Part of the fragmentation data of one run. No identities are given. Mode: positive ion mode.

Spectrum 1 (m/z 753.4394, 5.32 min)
**Intense (above 50% of base peak)** 753.4403; 751.4347
**Moderate (10-50%)** 750.4205; 749.9160; 749.4366; 732.4639; 715.4221; 566.3565; 289.1766; 227.1286; 133.0859
**Faint (below 10%)** 751.3046; 719.3954; 598.3546; 493.7165; 437.1930; 407.2049; 199.1349

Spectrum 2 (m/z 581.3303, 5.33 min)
**Intense (above 50% of base peak)** 581.3306
**Moderate (10-50%)** 579.3510
**Faint (below 10%)** 578.3406; 567.3251; 563.3356; 433.2472; 421.2173; 409.2083; 399.2404; 394.2249; 393.2292; 371.2394; 365.2325; 229.1392; 215.1283; 151.1148; 133.0896; 113.0984

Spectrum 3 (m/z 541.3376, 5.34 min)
**Intense (above 50% of base peak)** 539.3174; 523.3184; 399.2404; 369.2283; 227.1267
**Moderate (10-50%)** 538.3240; 524.3351; 400.2405; 383.2230; 370.2258; 353.2571; 353.2307; 294.2102; 293.2096; 189.1138; 173.1119; 125.0971; 81.0691

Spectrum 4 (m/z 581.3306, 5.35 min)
**Intense (above 50% of base peak)** 581.3287
**Moderate (10-50%)** 579.3502
**Faint (below 10%)** 579.8245; 579.2885; 578.3735; 578.3387; 528.3176; 422.2229; 421.2113; 411.2011; 409.2293; 393.2215; 227.1252; 199.1340; 191.1049; 160.1193; 143.1056; 133.0843

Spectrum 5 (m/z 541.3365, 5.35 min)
**Intense (above 50% of base peak)** 541.3395; 539.3160; 399.2388; 369.2314; 353.2345; 227.1268
**Moderate (10-50%)** 539.3657; 538.3025; 523.3257; 521.3430; 294.2150; 293.2096; 209.1577; 191.1493; 189.1115; 181.1238; 171.1035; 133.0873

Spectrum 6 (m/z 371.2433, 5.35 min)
**Intense (above 50% of base peak)** 371.2462
**Moderate (10-50%)** 227.1291; 185.1277; 125.0928
**Faint (below 10%)** 369.3169; 369.2297; 353.1610; 299.2340; 297.6803; 270.1625; 241.1523; 241.1154; 215.0529; 189.1100; 184.0896; 171.1004; 137.0977; 83.0971

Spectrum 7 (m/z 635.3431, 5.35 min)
**Intense (above 50% of base peak)** 635.3399
**Moderate (10-50%)** 633.3658; 632.3495; 475.2318; 319.2236; 251.0805; 249.1127
**Faint (below 10%)** 632.8480; 632.4304; 577.3378; 448.2396; 447.2426; 409.2179; 317.2129; 308.1175; 295.0943; 267.1186; 215.1277

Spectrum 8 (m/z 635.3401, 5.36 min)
**Intense (above 50% of base peak)** 635.3455
**Moderate (10-50%)** 633.3647; 632.8843; 632.3807; 249.1081; 199.1345; 89.0588
**Faint (below 10%)** 632.8249; 631.8408; 527.3373; 475.2388; 409.2190; 385.2307; 335.2242; 317.2050; 277.1687; 234.2345; 79.0514

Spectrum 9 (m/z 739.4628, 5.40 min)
**Intense (above 50% of base peak)** 737.5017
**Moderate (10-50%)** 737.4126; 736.4348; 736.3776; 735.4941; 662.3696; 661.8701; 645.5081; 551.3661; 415.2281; 411.2402; 353.2218; 349.1991; 321.1313; 171.1054; 165.0956; 164.1098; 125.0947

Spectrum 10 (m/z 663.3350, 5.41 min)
**Intense (above 50% of base peak)** 663.3374
**Moderate (10-50%)** 661.3853; 475.2357
**Faint (below 10%)** 661.4578; 660.8827; 660.3915; 643.3876; 565.4099; 476.2380; 437.2182; 305.1584; 249.1129; 227.1254; 215.1337; 199.1302; 184.0699; 177.1139; 133.0867

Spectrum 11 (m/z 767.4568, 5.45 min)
**Intense (above 50% of base peak)** 767.4548
**Moderate (10-50%)** 765.4708; 765.4291
**Faint (below 10%)** 765.9426; 764.9381; 764.4330; 763.5276; 763.4426; 758.4390; 748.4597; 579.3524; 413.2260; 228.1382; 215.1269; 211.0910; 199.1463; 123.0804; 111.0767

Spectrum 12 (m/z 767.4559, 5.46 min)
**Intense (above 50% of base peak)** 767.4523
**Moderate (10-50%)** 765.4407
**Faint (below 10%)** 764.9501; 764.4435; 764.3864; 763.4389; 749.4385; 612.8250; 580.3583; 579.3504; 511.3366; 437.2149; 353.2293; 227.1316; 215.1266; 199.1350; 184.0727; 89.0607

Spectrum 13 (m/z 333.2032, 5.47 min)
**Intense (above 50% of base peak)** 333.2058
**Moderate (10-50%)** 315.1742; 174.0980; 166.1404
**Faint (below 10%)** 316.1876; 300.1585; 297.2304; 289.2101; 274.1656; 258.0707; 240.0953; 189.1327; 165.1049; 159.1130; 157.1019; 135.1002; 107.0858; 93.0674

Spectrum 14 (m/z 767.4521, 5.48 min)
**Intense (above 50% of base peak)** 767.4551
**Moderate (10-50%)** 765.4736; 765.4356
**Faint (below 10%)** 764.9459; 764.4277; 763.9305; 763.4410; 580.3599; 579.3464; 511.3386; 437.2062; 353.2345; 330.7360; 227.1293; 215.1280; 206.1380; 184.0704; 133.0916

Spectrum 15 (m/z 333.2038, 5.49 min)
**Intense (above 50% of base peak)** 333.2015
**Faint (below 10%)** 331.1905; 323.1888; 322.6948; 315.1925; 315.0832; 310.9960; 304.1501; 265.0995; 248.1294; 243.1393; 236.1338; 187.1144; 181.0498; 153.0136; 152.0974; 151.1103; 143.0031

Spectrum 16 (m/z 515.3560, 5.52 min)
**Intense (above 50% of base peak)** 515.3530
**Moderate (10-50%)** 513.3395; 513.2833
**Faint (below 10%)** 512.3775; 512.3319; 512.2563; 499.3189; 462.9284; 371.2320; 357.1980; 343.2134; 337.2298; 323.6819; 319.2301; 247.1736; 247.1343; 219.1742; 177.1166

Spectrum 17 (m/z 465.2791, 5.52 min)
**Intense (above 50% of base peak)** 465.2819
**Moderate (10-50%)** 463.2759; 445.3365; 419.1942; 167.1151
**Faint (below 10%)** 447.2674; 442.1960; 422.1670; 397.0823; 389.2142; 356.2421; 355.1714; 345.6596; 284.1381; 262.9942; 204.0833; 191.0919; 184.1056

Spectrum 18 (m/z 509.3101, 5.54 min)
**Intense (above 50% of base peak)** 509.3100
**Faint (below 10%)** 507.3624; 507.2908; 506.8785; 384.1855; 369.2271; 367.2062; 351.1351; 349.1645; 343.2821; 307.2612; 272.1262; 265.1751; 244.1720; 243.1573; 200.1400; 190.1146; 107.0883

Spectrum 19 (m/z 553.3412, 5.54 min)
**Intense (above 50% of base peak)** 553.3353
**Moderate (10-50%)** 551.3123; 535.3219; 383.2363; 227.1327
**Faint (below 10%)** 550.3049; 536.3361; 337.2166; 325.2693; 317.2185; 293.2131; 231.1286; 177.0538; 159.1148; 147.0865; 133.0810; 123.0419; 89.0572

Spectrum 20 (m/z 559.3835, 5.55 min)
**Intense (above 50% of base peak)** 559.3774
**Moderate (10-50%)** 557.3531; 319.2309
**Faint (below 10%)** 556.3576; 541.3410; 447.2477; 401.2160; 388.2407; 345.2208; 321.2456; 305.2415; 261.2230; 245.1364; 215.1340; 199.1489; 145.0852; 123.1162; 99.0445

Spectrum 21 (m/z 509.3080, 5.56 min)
**Intense (above 50% of base peak)** 509.3123
**Moderate (10-50%)** 507.3223
**Faint (below 10%)** 506.3523; 506.2674; 505.7656; 493.3470; 474.2762; 409.2180; 403.1971; 323.2687; 260.9037; 247.0834; 221.1433; 205.1565; 133.0992; 133.0851; 127.0693; 99.0447

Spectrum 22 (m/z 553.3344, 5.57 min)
**Intense (above 50% of base peak)** 553.3337
**Moderate (10-50%)** 551.3290; 325.2777
**Faint (below 10%)** 551.2711; 550.3521; 536.3431; 535.3221; 401.7264; 383.2359; 309.2173; 227.1234; 195.1391; 195.0995; 189.1042; 157.1243; 133.0870; 101.0601; 96.0507

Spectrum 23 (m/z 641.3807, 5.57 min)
**Intense (above 50% of base peak)** 641.3821
**Moderate (10-50%)** 639.8638; 639.4554; 639.3802; 638.8683; 638.3695; 625.3716; 623.3342; 478.3730; 469.2446; 453.2514; 451.2318; 415.2367; 399.2394; 245.1348; 227.1246; 189.0930; 109.1017

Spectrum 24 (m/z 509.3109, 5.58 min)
**Intense (above 50% of base peak)** 509.3047
**Moderate (10-50%)** 507.3376; 506.3137; 99.0438; 81.0704
**Faint (below 10%)** 507.7876; 493.1367; 457.3610; 414.7173; 339.2165; 336.6974; 321.2092; 310.6982; 210.1403; 167.0702; 149.1363; 136.0698; 109.1005

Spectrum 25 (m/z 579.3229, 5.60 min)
**Intense (above 50% of base peak)** 579.3208
**Moderate (10-50%)** 577.3360; 576.4036; 576.3183; 407.2127; 335.2186; 145.0990
**Faint (below 10%)** 576.9574; 570.3287; 479.2603; 452.2782; 417.2117; 329.2105; 297.2537; 258.1964; 245.1280; 207.0537; 81.0709

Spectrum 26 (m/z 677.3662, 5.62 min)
**Intense (above 50% of base peak)** 677.3687
**Moderate (10-50%)** 675.4208; 675.3816; 309.1798; 227.1258; 133.0866
**Faint (below 10%)** 675.3186; 674.3582; 662.3307; 661.4269; 515.3049; 491.3172; 420.7023; 408.2291; 322.2008; 227.1629; 215.1261; 173.0991

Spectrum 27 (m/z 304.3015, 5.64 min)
**Intense (above 50% of base peak)** 304.2997
**Moderate (10-50%)** 215.1446; 212.2347; 91.0529
**Faint (below 10%)** 302.1553; 294.1468; 291.1559; 289.1827; 260.1961; 229.1115; 207.1050; 199.0843; 183.1307; 173.0986; 161.1359; 147.1150; 95.0816; 83.0852

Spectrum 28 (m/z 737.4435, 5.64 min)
**Intense (above 50% of base peak)** 737.4438
**Moderate (10-50%)** 735.9240; 735.4810; 735.4278; 734.4356; 549.3512; 415.2315
**Faint (below 10%)** 734.9004; 733.9583; 726.3670; 579.3322; 353.2265; 281.2345; 277.2127; 215.1328; 167.1028; 147.1171; 89.0579

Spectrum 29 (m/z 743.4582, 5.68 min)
**Intense (above 50% of base peak)** 741.4322; 415.2262; 227.1289
**Moderate (10-50%)** 743.4689; 741.9363; 740.4558; 739.9272; 570.3323; 569.3324; 555.3444; 537.3546; 455.2645; 399.2386; 397.2203; 293.2152; 215.1300; 137.0979; 125.0963

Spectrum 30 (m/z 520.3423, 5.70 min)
**Intense (above 50% of base peak)** 184.0735
**Moderate (10-50%)** 520.3391; 517.3179; 185.0783; 95.0847
**Faint (below 10%)** 518.3770; 518.3395; 517.8799; 500.3098; 438.2363; 311.2091; 301.0996; 231.0925; 177.1143; 163.1095; 153.0933; 125.0018; 97.1050

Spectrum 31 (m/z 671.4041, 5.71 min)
**Intense (above 50% of base peak)** 671.4090
**Moderate (10-50%)** 669.8727; 669.4637; 669.4180; 669.0845; 668.3698; 485.3304; 318.2409; 307.2612; 263.0792; 227.1267; 215.1238; 207.1359; 199.1338; 151.1098; 133.0866; 125.0958; 123.0843

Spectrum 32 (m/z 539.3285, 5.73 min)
**Intense (above 50% of base peak)** 539.3268
**Moderate (10-50%)** 537.8151; 537.3409; 536.3125; 522.3594; 497.3297; 307.2621; 281.2422; 227.1243; 184.0749; 125.0993; 83.0862
**Faint (below 10%)** 321.1536; 271.1524; 210.1268; 187.1078; 163.0936; 153.0779

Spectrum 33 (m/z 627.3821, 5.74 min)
**Intense (above 50% of base peak)** 627.3798
**Moderate (10-50%)** 625.8755; 625.3668; 625.0347; 624.3651; 624.0847; 624.0333; 607.8846; 171.1370; 93.0718; 89.0615
**Faint (below 10%)** 624.8788; 607.3441; 440.2815; 439.2323; 437.2565; 125.0995; 123.1177

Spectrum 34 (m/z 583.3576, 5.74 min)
**Intense (above 50% of base peak)** 581.3626; 580.3431
**Moderate (10-50%)** 581.8377; 581.4213; 581.0767; 563.3506; 397.2187; 383.2379; 354.2350; 321.2477; 318.2338; 307.2689; 277.1800; 263.2393; 199.1393; 133.0899; 125.0939; 121.0678

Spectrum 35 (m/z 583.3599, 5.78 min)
**Intense (above 50% of base peak)** 583.3519
**Moderate (10-50%)** 581.3464; 581.2806; 580.8492; 580.3422; 307.2664
**Faint (below 10%)** 581.8476; 571.8611; 571.3430; 378.2494; 338.2704; 337.2139; 333.2468; 309.2741; 263.2343; 247.2372; 187.1234; 137.0996

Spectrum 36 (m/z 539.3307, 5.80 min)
**Intense (above 50% of base peak)** 539.3337
**Moderate (10-50%)** 537.8271; 537.3375; 536.8235; 536.3272; 307.2655; 269.1499
**Faint (below 10%)** 527.8094; 523.3234; 401.1817; 395.2258; 263.1627; 245.1400; 227.1264; 177.1116; 143.1080; 133.1003; 95.0855

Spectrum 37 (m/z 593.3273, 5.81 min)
**Intense (above 50% of base peak)** 593.3309
**Moderate (10-50%)** 591.3503
**Faint (below 10%)** 591.3958; 590.8785; 590.8516; 590.4178; 590.3610; 517.3660; 422.2143; 405.2231; 367.1821; 322.2931; 283.1742; 283.0047; 278.1410; 215.1176; 147.1184; 95.0835

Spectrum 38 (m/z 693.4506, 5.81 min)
**Intense (above 50% of base peak)** 691.4500; 691.3790; 690.9214; 690.4247; 690.3889; 675.4559; 505.3469; 399.2397; 307.2636; 227.1245; 184.0699
**Moderate (10-50%)** 675.4002; 277.2197; 229.1372; 201.1128; 199.1297; 151.1089; 133.0851

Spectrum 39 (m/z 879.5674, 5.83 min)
**Intense (above 50% of base peak)** 879.5650
**Moderate (10-50%)** 877.5524; 781.5373
**Faint (below 10%)** 877.9872; 877.4616; 876.5297; 875.5303; 875.4739; 695.4484; 581.3044; 352.2099; 307.2556; 305.1556; 253.1423; 215.1315; 177.1141; 153.0909; 87.0458

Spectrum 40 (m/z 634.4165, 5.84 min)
**Intense (above 50% of base peak)** 454.3510
**Moderate (10-50%)** 632.4218; 632.3729; 631.4142; 631.3414; 472.3616; 455.3570; 437.3483; 154.0861; 142.0852
**Faint (below 10%)** 616.4122; 473.3530; 443.2631; 424.3430; 307.2591; 215.1248; 155.0881; 97.1024

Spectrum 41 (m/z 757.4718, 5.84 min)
**Intense (above 50% of base peak)** 757.4673
**Moderate (10-50%)** 755.4365; 754.4406
**Faint (below 10%)** 755.9445; 754.9253; 754.3927; 753.9538; 753.4012; 738.4296; 520.3333; 517.3097; 477.2780; 415.2290; 411.2360; 409.2296; 279.2399; 245.1301; 215.1292

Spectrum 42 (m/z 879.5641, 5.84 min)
**Intense (above 50% of base peak)** 879.5642
**Moderate (10-50%)** 876.5556
**Faint (below 10%)** 878.0080; 877.5525; 877.5074; 877.4680; 877.0107; 875.5385; 860.5223; 781.5393; 755.7753; 581.3265; 555.9839; 535.3285; 415.2411; 307.2599; 293.2055; 133.0951

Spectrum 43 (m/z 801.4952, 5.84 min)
**Intense (above 50% of base peak)** 801.4957
**Faint (below 10%)** 799.9687; 799.5103; 798.4822; 780.4598; 609.3485; 433.2032; 399.2385; 347.1494; 297.2468; 290.2192; 287.1405; 278.2286; 275.1968; 245.1488; 227.1303; 199.1390; 184.0746

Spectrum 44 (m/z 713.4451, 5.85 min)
**Intense (above 50% of base peak)** 713.4449
**Faint (below 10%)** 711.5078; 711.3982; 710.9295; 710.4707; 710.4187; 705.4089; 705.3871; 680.4091; 665.3831; 385.1742; 307.2708; 245.1396; 239.1406; 227.1296; 215.1426; 199.1305; 133.0877

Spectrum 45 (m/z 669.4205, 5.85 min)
**Intense (above 50% of base peak)** 669.4199
**Faint (below 10%)** 667.9111; 667.8666; 667.3855; 666.4631; 666.3735; 607.3998; 607.3474; 510.2480; 448.1840; 331.1651; 323.2557; 307.2632; 303.2092; 243.1216; 139.0733; 133.0876; 87.0452

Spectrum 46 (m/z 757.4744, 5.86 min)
**Intense (above 50% of base peak)** 757.4721
**Faint (below 10%)** 755.9130; 755.5190; 755.4327; 754.9426; 754.4445; 753.9468; 753.4003; 569.3195; 501.2908; 331.1719; 302.2061; 287.1522; 211.0927; 209.1193; 199.1297; 135.1115; 109.1019

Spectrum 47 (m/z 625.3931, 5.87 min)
**Intense (above 50% of base peak)** 625.3922; 622.0290
**Moderate (10-50%)** 623.0306
**Faint (below 10%)** 623.3657; 558.0154; 540.0121; 477.9899; 455.9852; 331.9519; 290.9322; 287.9465; 247.9335; 246.9219; 245.9377

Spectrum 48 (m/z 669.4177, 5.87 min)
**Intense (above 50% of base peak)** 669.4185
**Faint (below 10%)** 667.3676; 666.3829; 656.3987; 449.3017; 427.3191; 347.1536; 323.2572; 315.1773; 287.1385; 257.1201; 243.1248; 239.1360; 227.1287; 215.1271; 171.0631; 149.1357; 89.0580

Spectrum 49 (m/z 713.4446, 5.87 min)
**Intense (above 50% of base peak)** 713.4459
**Faint (below 10%)** 711.9250; 711.4164; 710.4666; 710.4294; 709.4819; 696.4796; 421.3014; 376.2046; 375.2064; 271.1479; 267.1594; 215.1220; 203.1272; 189.1082; 171.0632; 169.1253; 125.1002

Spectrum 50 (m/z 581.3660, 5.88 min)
**Intense (above 50% of base peak)** 581.3658
**Faint (below 10%)** 579.3436; 579.1387; 578.4203; 578.3331; 578.1428; 562.3165; 561.3889; 530.3597; 400.3036; 323.2564; 307.2708; 305.2475; 281.2408; 227.1298; 171.0629; 151.1489; 145.0245

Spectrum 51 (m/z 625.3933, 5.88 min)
**Intense (above 50% of base peak)** 622.0278
**Moderate (10-50%)** 625.3923; 623.0331
**Faint (below 10%)** 623.3655; 558.0111; 540.0040; 477.9893; 475.9919; 455.9938; 413.9777; 393.9702; 331.9513; 287.9468; 247.9304; 246.9185; 245.9368; 243.9420; 212.9160

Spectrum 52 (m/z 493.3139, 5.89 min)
**Intense (above 50% of base peak)** 493.3157
**Faint (below 10%)** 491.3429; 491.2756; 490.3202; 473.3849; 473.3529; 439.5285; 439.3636; 396.2128; 392.7370; 333.2092; 308.2981; 243.1341; 205.2007; 184.0685; 177.0897; 136.0827; 79.0578

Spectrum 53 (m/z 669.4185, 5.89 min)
**Intense (above 50% of base peak)** 669.4202
**Faint (below 10%)** 667.9079; 667.3942; 666.8820; 660.4298; 659.3998; 651.4180; 627.4165; 557.2950; 424.2751; 239.1711; 225.0997; 220.1674; 215.1267; 184.0694; 155.1087; 133.0847; 89.0620

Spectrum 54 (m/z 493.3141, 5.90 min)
**Intense (above 50% of base peak)** 493.3134
**Faint (below 10%)** 491.3666; 491.2946; 491.2320; 481.7826; 479.2917; 473.3514; 464.7425; 457.2810; 451.2830; 373.2279; 294.2009; 182.0723; 155.1004; 136.1216; 133.1025; 133.0848; 119.0871

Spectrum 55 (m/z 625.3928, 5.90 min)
**Intense (above 50% of base peak)** 625.3921; 622.0283
**Moderate (10-50%)** 623.0352
**Faint (below 10%)** 623.3727; 558.0125; 540.0073; 477.9888; 455.9882; 393.9712; 351.9612; 331.9523; 289.9418; 285.9525; 247.9320; 246.9211; 245.9398; 243.9430; 225.9310

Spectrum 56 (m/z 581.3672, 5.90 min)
**Intense (above 50% of base peak)** 581.3646
**Faint (below 10%)** 579.8500; 579.3505; 579.3185; 578.4307; 578.3354; 558.2910; 488.2785; 418.3187; 400.3134; 356.2430; 347.1726; 324.2615; 301.0554; 279.2386; 207.1358; 188.1558; 89.0591

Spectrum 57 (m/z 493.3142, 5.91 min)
**Intense (above 50% of base peak)** 493.3135
**Faint (below 10%)** 491.3737; 491.2910; 483.2844; 481.2701; 477.3267; 459.3686; 373.2106; 352.1737; 307.2666; 253.0798; 200.1024; 184.0727; 161.1300; 125.0060; 123.0433; 107.0851; 81.0769

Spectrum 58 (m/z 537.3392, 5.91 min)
**Intense (above 50% of base peak)** 537.3404
**Faint (below 10%)** 535.3337; 534.8282; 534.3547; 521.3181; 501.3554; 501.3161; 427.2428; 387.2323; 350.2408; 339.2146; 311.2328; 299.1855; 261.2205; 245.1401; 171.1441; 133.1044; 125.0953

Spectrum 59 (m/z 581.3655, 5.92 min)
**Intense (above 50% of base peak)** 581.3664
**Moderate (10-50%)** 579.3555
**Faint (below 10%)** 579.8420; 578.3418; 566.3451; 563.3607; 518.3136; 418.3206; 323.2622; 321.2448; 307.2663; 305.2474; 297.2478; 227.1386; 221.1485; 213.1087; 199.1701; 177.1118

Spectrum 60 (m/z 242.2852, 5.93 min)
**Intense (above 50% of base peak)** 242.2820
**Moderate (10-50%)** 213.1392
**Faint (below 10%)** 154.9469; 135.0048

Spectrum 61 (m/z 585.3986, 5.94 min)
**Intense (above 50% of base peak)** 585.3984
**Moderate (10-50%)** 583.3542; 582.8488; 582.3473
**Faint (below 10%)** 581.3714; 549.3132; 537.3528; 399.2558; 385.2412; 329.2803; 317.2186; 307.2641; 227.1285; 199.1669; 189.0984; 177.1127; 171.1003; 155.1099

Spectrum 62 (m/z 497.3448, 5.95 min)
**Intense (above 50% of base peak)** 497.3438
**Moderate (10-50%)** 495.3344; 184.0728
**Faint (below 10%)** 495.8073; 495.2528; 494.7953; 494.3131; 481.3560; 479.3259; 451.2103; 433.1916; 309.2734; 307.2629; 295.1871; 207.1022; 135.0807; 133.0874; 119.0841

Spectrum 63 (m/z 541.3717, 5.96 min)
**Intense (above 50% of base peak)** 541.3699
**Moderate (10-50%)** 539.3235; 538.8217; 538.3209
**Faint (below 10%)** 524.3356; 481.2940; 350.2512; 323.2542; 308.2653; 307.2635; 301.1855; 245.1893; 227.1278; 215.1290; 153.0916; 135.1173; 133.0809; 125.0936

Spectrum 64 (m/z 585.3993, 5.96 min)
**Intense (above 50% of base peak)** 585.3956
**Moderate (10-50%)** 583.3760; 582.3500
**Faint (below 10%)** 582.8491; 582.4271; 581.8050; 519.3694; 398.0743; 343.2195; 323.2704; 317.2061; 307.2635; 227.1237; 177.1133; 137.0577; 133.0862; 117.0743; 89.0558

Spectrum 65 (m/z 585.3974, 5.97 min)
**Intense (above 50% of base peak)** 585.3981
**Moderate (10-50%)** 583.3640; 582.8513; 582.3586
**Faint (below 10%)** 583.8572; 581.3626; 576.3460; 567.3962; 323.2547; 277.1740; 239.1351; 229.1501; 214.1298; 191.1231; 135.1171; 133.0991; 121.0618; 111.0737

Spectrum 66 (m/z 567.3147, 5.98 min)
**Intense (above 50% of base peak)** 567.3179
**Moderate (10-50%)** 565.3401; 565.2972; 564.8217; 564.3550; 564.3270; 423.1966; 366.2442; 228.1284; 173.0943; 151.1111; 116.0789
**Faint (below 10%)** 565.4268; 553.3441; 549.4014; 324.1978; 229.2001; 89.0611

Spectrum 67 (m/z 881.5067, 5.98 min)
**Intense (above 50% of base peak)** 879.5553; 878.5527; 877.5434; 301.1635; 283.1560
**Moderate (10-50%)** 879.9267; 781.5275; 583.2996; 540.3932; 539.3926; 521.3818; 371.2414; 351.1379; 313.2720; 293.2083; 265.1477; 227.1282; 223.1281

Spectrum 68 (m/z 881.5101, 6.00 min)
**Intense (above 50% of base peak)** 878.5530; 877.5571
**Moderate (10-50%)** 879.5659; 879.5157; 879.4405; 878.4705; 557.4085; 539.4011; 399.2422; 385.1762; 301.1659; 283.1539; 265.1454; 227.1283; 199.1306; 125.1045
**Faint (below 10%)** 521.3873; 284.1606

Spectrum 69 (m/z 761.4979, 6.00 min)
**Intense (above 50% of base peak)** 761.5029
**Moderate (10-50%)** 759.4727; 758.4677; 757.4617; 215.1335
**Faint (below 10%)** 758.9752; 620.3199; 567.2870; 397.1768; 377.2198; 321.2396; 309.2080; 307.2653; 280.2158; 276.1492; 228.1058; 223.1380; 199.1287

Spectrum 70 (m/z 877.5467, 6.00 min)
**Intense (above 50% of base peak)** 877.5488
**Moderate (10-50%)** 539.3859; 521.3840; 283.1527; 191.1071
**Faint (below 10%)** 876.0424; 875.5439; 875.4783; 874.5510; 874.4597; 873.5720; 873.5036; 866.2016; 341.2005; 313.2768; 301.1655; 181.1207; 121.1020

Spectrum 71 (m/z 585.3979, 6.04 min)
**Intense (above 50% of base peak)** 585.3982
**Faint (below 10%)** 583.8544; 583.3775; 582.8426; 582.4286; 582.3619; 560.2377; 525.3478; 438.2289; 317.2116; 307.2645; 279.2414; 243.1190; 227.2087; 227.1287; 215.1269; 158.0703; 101.0579

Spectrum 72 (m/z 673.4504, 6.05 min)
**Intense (above 50% of base peak)** 673.4523
**Moderate (10-50%)** 671.4102; 670.4120
**Faint (below 10%)** 671.8965; 671.3388; 670.9000; 467.3023; 466.3044; 345.2076; 325.2784; 307.2655; 245.1370; 215.1254; 199.1303; 167.1065; 133.0868; 131.0834; 121.1042

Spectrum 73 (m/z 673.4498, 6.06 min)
**Intense (above 50% of base peak)** 673.4498
**Moderate (10-50%)** 671.4187
**Faint (below 10%)** 671.3314; 670.4218; 670.3790; 653.4404; 505.2339; 486.3301; 485.3214; 485.2764; 365.1611; 337.2062; 307.2600; 227.1294; 199.1378; 174.0989; 121.0670; 89.0591

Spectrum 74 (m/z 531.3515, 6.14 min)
**Intense (above 50% of base peak)** 531.3515; 529.3192
**Moderate (10-50%)** 529.8161; 513.3379; 387.2369; 371.2411; 343.2481
**Faint (below 10%)** 388.2399; 372.2456; 369.2294; 291.2298; 227.1286; 201.1466; 189.1069; 177.1100; 133.0869; 121.0619; 89.0578
